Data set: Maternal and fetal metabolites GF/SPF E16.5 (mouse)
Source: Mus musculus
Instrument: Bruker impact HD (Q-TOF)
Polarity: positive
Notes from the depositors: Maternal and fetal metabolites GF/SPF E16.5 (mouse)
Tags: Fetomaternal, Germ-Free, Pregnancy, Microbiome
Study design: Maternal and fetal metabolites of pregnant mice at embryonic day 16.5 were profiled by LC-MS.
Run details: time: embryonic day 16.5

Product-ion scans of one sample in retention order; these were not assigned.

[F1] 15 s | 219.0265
84.080 5
122.919 4
136.941 3
151.951 4
156.885 19
158.868 4
182.896 3
219.026 100

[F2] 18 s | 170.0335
94.959 1
97.087 2
144.934 2
148.030 2
151.047 7
151.945 2
152.028 25
152.066 2
153.027 1
157.189 1
165.990 1
170.035 100

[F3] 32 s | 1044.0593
123.055 11
327.081 6
339.939 3
453.948 3
677.978 4
728.944 3
789.989 4
921.000 3
921.875 2
922.010 100
923.013 16
924.025 2

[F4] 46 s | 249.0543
88.042 6
100.021 8
131.003 9
146.028 10
156.984 5
167.026 5
189.007 6
203.048 55
204.052 8
206.015 5
206.997 11
207.030 5
223.055 5
249.053 100

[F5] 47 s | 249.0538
88.038 8
100.023 10
116.017 11
144.010 8
146.027 16
148.022 7
157.041 9
163.027 6
203.050 100
204.057 10
207.018 10
209.035 9
224.989 9
249.054 79

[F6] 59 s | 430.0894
133.050 15
137.047 100
138.042 13
192.980 11
208.974 17
211.977 10
232.026 28
250.986 17
295.980 10
298.047 26
299.061 12
327.003 59
345.017 28
346.019 15

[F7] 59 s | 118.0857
98.976 28
107.945 5
118.085 100

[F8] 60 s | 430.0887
137.046 100
208.975 27
232.021 20
253.024 5
269.084 6
281.000 6
298.041 26
299.047 6
323.010 12
327.004 47
328.006 14
345.011 29
363.072 6
364.064 9

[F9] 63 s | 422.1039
137.045 54
138.046 8
193.002 9
208.980 10
211.012 14
224.039 100
225.036 9
250.986 36
290.065 88
311.036 14
329.039 51
330.051 13
356.083 46
384.030 9

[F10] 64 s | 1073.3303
137.045 100
138.048 11
269.088 64
270.091 7
537.168 69
538.172 19
539.171 4

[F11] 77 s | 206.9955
98.975 13
118.970 6
132.956 7
144.965 8
151.978 8
158.970 8
162.969 7
164.986 26
176.982 18
178.963 13
180.984 6
183.020 7
189.004 6
206.996 100

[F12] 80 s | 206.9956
100.972 15
116.965 17
116.987 17
128.984 8
144.955 10
146.978 18
158.974 15
164.017 7
164.990 22
176.982 22
185.199 8
189.005 10
196.027 10
206.993 100

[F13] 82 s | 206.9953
98.975 11
116.961 9
129.051 7
130.958 6
146.977 7
158.974 6
159.976 7
164.027 6
164.983 27
165.012 8
177.990 9
180.025 8
190.081 6
206.995 100

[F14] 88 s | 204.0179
98.975 20
131.963 19
138.089 12
142.958 13
150.967 40
158.975 27
172.955 12
173.980 11
176.984 100
183.036 13
186.038 15
193.032 12
194.991 27
195.073 14

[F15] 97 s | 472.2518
86.058 2
123.055 3
195.115 3
197.970 3
201.102 2
209.128 3
239.154 4
331.150 4
334.181 3
389.212 5
399.197 4
450.443 3
469.506 3
472.254 100

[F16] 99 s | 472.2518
114.056 10
129.101 15
130.050 16
148.082 9
187.100 9
197.105 9
204.090 9
396.086 10
439.453 8
469.766 9
470.238 15
470.715 13
470.747 8
472.255 100

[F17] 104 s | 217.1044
129.995 6
132.962 44
148.059 8
150.971 12
155.974 33
156.958 7
173.984 20
174.969 7
185.994 8
191.996 11
192.992 13
194.035 9
213.895 10
217.106 100

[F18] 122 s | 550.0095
197.133 13
197.161 13
210.152 11
257.162 12
268.064 12
444.214 12
477.236 15
517.596 13
526.004 24
526.986 100
527.505 15
547.787 12
548.107 12
548.169 12

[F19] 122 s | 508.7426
86.104 4
120.080 10
129.102 10
136.044 4
136.076 5
146.063 12
171.076 6
201.124 5
240.133 10
386.806 5
410.024 6
505.686 6
506.245 7
508.743 100

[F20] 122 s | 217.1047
116.991 5
131.088 6
149.011 7
150.968 6
155.976 7
165.092 7
173.959 8
174.988 11
183.111 8
192.979 6
193.021 6
195.017 6
196.069 12
217.105 100

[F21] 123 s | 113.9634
87.045 5
90.950 18
97.017 6
99.934 4
100.953 9
108.958 6
113.964 100

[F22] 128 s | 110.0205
77.999 11
87.004 100
87.043 7
90.010 11
91.063 13
95.010 10
96.010 58
99.013 37

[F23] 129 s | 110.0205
86.004 23
87.005 100
95.012 21
96.010 20
97.009 11
98.013 13
99.014 47
105.016 14
107.019 18
108.023 10

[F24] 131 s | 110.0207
78.000 14
79.997 17
87.005 100
96.009 17
97.953 11
99.012 60
99.901 7
99.951 8
105.017 22
108.025 34

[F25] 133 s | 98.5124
87.004 57
95.017 13
96.010 100

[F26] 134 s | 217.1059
127.043 14
129.072 7
130.132 7
132.965 15
151.982 13
155.157 10
155.882 8
155.980 6
173.975 9
182.127 8
192.002 9
192.994 12
195.023 12
217.104 100

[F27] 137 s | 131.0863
77.931 6
86.095 36
87.099 10
91.054 8
103.047 6
103.061 21
113.962 5
120.959 9
126.015 6
131.088 100

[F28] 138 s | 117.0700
115.055 11
117.070 100

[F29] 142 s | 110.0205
78.000 30
87.004 65
88.005 13
95.009 16
96.011 100
98.014 12
99.013 37
99.135 11
105.015 25

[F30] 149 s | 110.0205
77.999 17
87.004 100
89.931 7
96.010 38
98.017 44
99.014 76
